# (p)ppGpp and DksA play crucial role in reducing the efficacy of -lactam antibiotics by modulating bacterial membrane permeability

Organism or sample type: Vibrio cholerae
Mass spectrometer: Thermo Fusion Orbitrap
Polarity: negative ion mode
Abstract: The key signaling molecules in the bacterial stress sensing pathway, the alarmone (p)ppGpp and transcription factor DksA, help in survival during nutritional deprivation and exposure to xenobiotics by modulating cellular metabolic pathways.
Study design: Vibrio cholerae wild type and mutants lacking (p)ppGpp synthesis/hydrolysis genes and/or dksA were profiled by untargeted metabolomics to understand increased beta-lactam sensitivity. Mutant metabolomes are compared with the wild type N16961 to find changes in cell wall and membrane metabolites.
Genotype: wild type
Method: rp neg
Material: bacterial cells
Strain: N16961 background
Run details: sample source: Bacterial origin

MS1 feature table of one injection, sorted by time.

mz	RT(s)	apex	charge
773.4706	636	1.2e4	-
255.0263	636	1.1e4	-
385.0104	636	1.1e4	-
218.9887	636	1.1e4	-
531.0087	636	8.4e3	-
451.0386	636	8.3e3	-
253.0106	636	7.4e3	-
493.0105	636	7.2e3	-
748.4486	636	7.0e3	-
529.0109	636	6.3e3	-
481.0120	636	6.3e3	-
447.0079	636	6.0e3	-
257.0055	636	5.9e3	-
401.0421	636	5.5e3	-
395.2805	638	2.9e4	-
598.5166	638	1.1e4	-
513.0183	638	7.9e3	-
374.9894	638	6.6e3	-
483.2730	639	3.2e4	-
285.0168	639	7.6e3	-
312.6353	643	2.5e4	-
309.7126	643	2.5e4	-
337.2746	643	2.4e4	-
549.2447	643	2.0e4	-
311.2253	643	1.9e4	-
623.3447	643	1.3e4	1
425.1492	643	1.2e4	-
371.1246	643	9.9e3	-
437.1148	643	6.8e3	-
509.1142	643	5.9e3	-
325.0094	643	5.4e3	-
396.1464	645	3.5e4	-
369.1273	645	3.0e4	-
645.3265	645	2.6e4	1
441.1268	645	2.3e4	-
183.0116	645	2.3e4	-
312.6294	645	1.9e4	-
309.7183	645	1.8e4	-
515.1312	645	1.6e4	-
407.2206	645	1.5e4	-
